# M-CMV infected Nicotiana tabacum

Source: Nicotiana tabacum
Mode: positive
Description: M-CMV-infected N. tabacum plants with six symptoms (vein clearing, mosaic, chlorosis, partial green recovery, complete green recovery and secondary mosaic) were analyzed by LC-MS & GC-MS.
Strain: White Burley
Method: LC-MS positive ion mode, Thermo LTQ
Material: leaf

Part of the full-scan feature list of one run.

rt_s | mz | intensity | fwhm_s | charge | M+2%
40 | 147.1 | 8.3e5 | 2 | - | -
40 | 187.2 | 8.4e4 | 4 | - | -
40 | 90.0 | 7.8e4 | 2 | - | -
41 | 170.1 | 3.6e5 | 3 | - | -
41 | 120.0 | 2.1e5 | 2 | 1 | -
41 | 202.0 | 1.7e5 | 3 | - | -
41 | 339.2 | 1.6e5 | 2 | 1 | 6
41 | 357.1 | 1.3e5 | 2 | 1 | -
41 | 188.0 | 9.7e4 | 3 | - | -
41 | 334.8 | 6.6e4 | 2 | - | -
41 | 148.1 | 2.9e6 | 2 | 1 | 2
41 | 205.1 | 1.1e6 | 4 | 1 | 4
41 | 84.0 | 2.2e5 | 2 | 1 | -
42 | 204.2 | 1.9e5 | 4 | - | -
42 | 176.1 | 1.0e5 | 2 | - | -
42 | 141.1 | 6.5e4 | 1 | 1 | -
42 | 169.1 | 4.5e5 | 3 | - | -
42 | 114.1 | 7.4e4 | 2 | - | -
42 | 166.1 | 6.6e4 | 2 | - | -
42 | 198.0 | 3.4e5 | 2 | 1 | 6
42 | 309.2 | 1.0e5 | 2 | 1 | -
43 | 137.1 | 5.8e4 | 2 | - | -
43 | 242.1 | 2.7e5 | 2 | 1 | 3
43 | 118.1 | 2.6e5 | 2 | 1 | -
43 | 179.2 | 8.5e4 | 2 | - | -
44 | 138.1 | 3.7e5 | 2 | 1 | -
44 | 191.2 | 8.1e4 | 2 | - | -
44 | 93.0 | 7.0e4 | 4 | 1 | -
44 | 374.3 | 2.0e5 | 3 | 1 | 7
44 | 311.1 | 9.4e4 | 2 | 1 | 8
45 | 116.0 | 5.5e5 | 2 | 1 | -
45 | 150.2 | 1.3e5 | 2 | - | -
45 | 231.0 | 8.4e4 | 2 | 1 | -
45 | 86.0 | 5.2e5 | 2 | 1 | -
45 | 434.1 | 2.1e5 | 2 | 1 | 4
45 | 234.2 | 1.3e5 | 2 | 1 | -
46 | 193.0 | 9.8e4 | 3 | - | -
46 | 370.2 | 7.3e4 | 2 | 1 | -
46 | 272.1 | 2.4e5 | 2 | 1 | -
46 | 98.0 | 1.4e5 | 2 | - | -
46 | 226.1 | 2.1e5 | 3 | 1 | -
47 | 286.1 | 2.9e5 | 2 | - | -
47 | 118.0 | 2.3e5 | 2 | - | -
48 | 131.1 | 3.1e5 | 2 | - | -
48 | 274.2 | 8.4e4 | 2 | 1 | -
48 | 210.1 | 1.5e6 | 2 | 1 | 2
48 | 242.1 | 8.5e4 | 2 | - | -
48 | 184.1 | 6.4e4 | 2 | - | -
49 | 174.1 | 2.8e5 | 2 | - | -
49 | 175.1 | 6.9e4 | 2 | - | -
49 | 287.2 | 6.5e4 | 4 | 1 | -
49 | 360.1 | 9.3e4 | 2 | 1 | -
50 | 255.1 | 8.8e5 | 2 | 1 | 2
50 | 335.1 | 2.0e5 | 2 | 1 | -
50 | 144.1 | 4.5e5 | 2 | 1 | -
50 | 179.2 | 1.3e5 | 2 | - | -
50 | 246.3 | 5.6e4 | 2 | - | -
51 | 150.1 | 1.2e5 | 2 | - | -
51 | 264.3 | 5.9e4 | 2 | 1 | -
51 | 244.2 | 6.1e4 | 2 | - | -
52 | 84.0 | 6.2e5 | 2 | 1 | -
52 | 102.0 | 6.0e5 | 2 | 1 | -
52 | 272.2 | 6.1e4 | 2 | - | -
52 | 247.4 | 6.3e4 | 2 | - | -
52 | 172.1 | 2.5e5 | 2 | 1 | -
52 | 330.2 | 9.4e4 | 2 | 1 | -
53 | 152.0 | 1.6e6 | 2 | 1 | -
53 | 135.0 | 2.8e5 | 2 | - | -
53 | 322.0 | 2.1e5 | 4 | 1 | 5
53 | 161.1 | 1.3e5 | 2 | 1 | -
53 | 256.1 | 1.1e5 | 2 | 1 | 8
53 | 340.2 | 5.8e4 | 4 | - | -
54 | 136.0 | 4.2e6 | 2 | 1 | -
54 | 244.3 | 9.8e4 | 2 | - | -
54 | 369.0 | 7.6e4 | 2 | 1 | 16
56 | 146.1 | 3.7e5 | 2 | 1 | -
56 | 163.1 | 1.9e5 | 10 | 1 | -
57 | 244.1 | 2.9e5 | 2 | 1 | -
57 | 118.0 | 1.6e6 | 2 | 1 | 1
58 | 220.2 | 1.1e5 | 2 | 1 | -
58 | 130.1 | 1.1e5 | 2 | - | -
59 | 186.1 | 1.5e5 | 2 | - | -
60 | 256.0 | 3.1e5 | 2 | 1 | 3
60 | 242.1 | 2.0e5 | 2 | 1 | -
61 | 279.1 | 2.3e5 | 15 | - | -
61 | 219.1 | 9.3e4 | 3 | - | -
62 | 132.1 | 1.7e5 | 2 | - | -
62 | 192.2 | 9.1e4 | 2 | 1 | -
62 | 168.0 | 2.2e5 | 2 | - | -
63 | 87.0 | 6.9e4 | 2 | - | -
64 | 170.0 | 4.1e6 | 2 | 1 | 1
64 | 149.1 | 3.4e6 | 2 | 1 | 1
64 | 338.9 | 1.8e5 | 1 | 1 | -
65 | 102.0 | 5.0e5 | 2 | 1 | -
66 | 240.2 | 4.2e5 | 2 | 1 | -
66 | 142.2 | 8.9e4 | 2 | - | -
67 | 153.0 | 1.8e7 | 2 | 1 | 5
67 | 661.8 | 6.9e4 | 2 | 1 | 21
67 | 305.0 | 8.2e4 | 3 | - | -
67 | 304.2 | 7.3e4 | 3 | - | -
68 | 150.2 | 1.3e5 | 2 | - | -
68 | 215.1 | 6.3e4 | 2 | 1 | -
69 | 179.2 | 3.7e5 | 1 | 1 | -
69 | 240.2 | 3.3e5 | 2 | 1 | 2
70 | 163.1 | 6.2e7 | 2 | 1 | -
70 | 324.8 | 7.0e5 | 2 | - | -
70 | 361.1 | 8.6e4 | 2 | - | -
70 | 589.1 | 7.3e4 | 2 | 1 | -
70 | 195.1 | 6.4e4 | 2 | - | -
71 | 323.8 | 8.7e4 | 2 | - | -
72 | 93.0 | 3.2e5 | 4 | 1 | -
74 | 159.1 | 2.1e5 | 9 | - | -
76 | 210.0 | 9.6e5 | 5 | 1 | 3
76 | 438.0 | 8.7e4 | 5 | - | -
77 | 202.2 | 1.1e6 | 1 | 1 | -
77 | 222.1 | 1.2e5 | 3 | - | -
77 | 323.9 | 5.6e4 | 7 | - | -
79 | 332.3 | 1.6e5 | 1 | 1 | 4
79 | 161.1 | 5.6e6 | 2 | 1 | -
79 | 124.0 | 2.4e5 | 2 | 1 | -
80 | 130.0 | 9.3e4 | 2 | - | -
81 | 138.0 | 1.4e6 | 1 | 1 | 1
82 | 186.1 | 4.6e6 | 2 | 1 | 2
82 | 371.1 | 4.8e5 | 1 | 1 | 6
82 | 367.1 | 6.7e4 | 2 | 1 | 12
82 | 182.1 | 4.1e5 | 2 | 1 | 5
82 | 179.2 | 3.0e5 | 3 | 1 | -
83 | 245.1 | 3.9e5 | 3 | 1 | 5
83 | 177.1 | 6.3e4 | 2 | 1 | -
84 | 441.0 | 5.7e4 | 3 | 1 | 9
85 | 256.0 | 4.5e5 | 2 | 1 | 4
85 | 330.2 | 1.5e5 | 2 | 1 | -
85 | 261.2 | 7.1e4 | 2 | - | -
86 | 168.1 | 1.8e5 | 2 | - | -
87 | 226.1 | 7.3e4 | 2 | 1 | -
87 | 205.1 | 1.3e5 | 3 | - | -
87 | 286.1 | 8.3e4 | 2 | - | -
87 | 291.2 | 7.9e4 | 2 | 1 | 5
87 | 204.3 | 6.9e4 | 4 | - | -
87 | 188.1 | 6.3e4 | 2 | - | -
88 | 132.0 | 1.8e6 | 2 | 1 | 1
88 | 176.2 | 1.1e5 | 2 | - | -
88 | 307.0 | 1.1e5 | 2 | 1 | -
88 | 123.1 | 1.1e5 | 2 | - | -
89 | 166.1 | 5.9e4 | 2 | - | -
91 | 135.0 | 2.4e7 | 2 | 1 | 1
91 | 269.0 | 7.7e5 | 2 | 1 | -
91 | 268.3 | 2.4e5 | 2 | - | -
91 | 413.0 | 9.2e4 | 2 | 1 | -
91 | 590.1 | 9.0e4 | 2 | 1 | -
91 | 157.1 | 7.8e4 | 2 | - | -
92 | 132.1 | 1.8e6 | 2 | 1 | -
92 | 346.1 | 1.1e5 | 1 | 1 | -
92 | 348.2 | 2.4e5 | 2 | 1 | 3
92 | 387.2 | 6.4e4 | 2 | 1 | -
93 | 96.2 | 1.1e5 | 5 | - | -
93 | 284.1 | 4.7e5 | 2 | 1 | 4
93 | 566.9 | 6.5e4 | 2 | - | -
94 | 126.0 | 9.5e4 | 2 | 1 | -
94 | 168.1 | 6.4e4 | 2 | - | -
96 | 122.0 | 5.9e4 | 2 | - | -
96 | 95.8 | 6.0e4 | 6 | - | -
98 | 169.1 | 2.1e5 | 2 | 1 | -
101 | 270.1 | 1.6e5 | 2 | 1 | -
101 | 88.0 | 2.5e6 | 2 | 1 | -
101 | 366.1 | 6.9e4 | 2 | 1 | -
102 | 328.1 | 9.1e4 | 2 | 1 | -
103 | 168.0 | 1.1e5 | 2 | - | -
104 | 358.2 | 6.6e4 | 2 | 1 | -
105 | 443.3 | 8.7e4 | 2 | 1 | -
105 | 243.4 | 7.1e4 | 2 | - | -
106 | 287.2 | 9.9e4 | 3 | 1 | -
106 | 270.1 | 4.3e5 | 2 | 1 | 3
106 | 282.1 | 4.2e5 | 3 | 1 | 3
106 | 275.2 | 6.9e4 | 2 | 1 | -
107 | 455.4 | 6.4e4 | 1 | 1 | 5
108 | 159.1 | 8.5e4 | 2 | - | -
109 | 220.1 | 5.5e5 | 2 | 1 | 6
109 | 205.2 | 1.2e5 | 4 | - | -
109 | 439.1 | 6.4e4 | 2 | 1 | -
111 | 185.1 | 6.5e4 | 3 | - | -
113 | 243.4 | 1.9e5 | 2 | - | -
113 | 302.3 | 6.5e4 | 2 | - | -
113 | 174.1 | 4.8e6 | 2 | 1 | 1
113 | 347.1 | 2.1e5 | 2 | 1 | -
113 | 346.1 | 2.0e5 | 2 | - | -
113 | 195.9 | 8.5e4 | 38 | - | -
114 | 173.2 | 2.1e6 | 2 | - | -
114 | 172.2 | 1.4e6 | 2 | - | -
114 | 345.2 | 1.0e5 | 2 | - | -
114 | 344.3 | 8.5e4 | 2 | - | -
114 | 370.2 | 5.9e4 | 2 | 1 | -
114 | 171.2 | 5.2e5 | 2 | - | -
115 | 166.1 | 4.5e6 | 2 | 1 | 1
115 | 331.0 | 2.3e5 | 1 | 1 | 4
115 | 188.1 | 7.5e4 | 2 | - | -
118 | 122.0 | 3.3e6 | 2 | 1 | -
118 | 400.0 | 6.7e4 | 3 | 1 | -
121 | 184.1 | 7.5e4 | 2 | - | -
121 | 348.1 | 7.2e4 | 2 | 1 | -
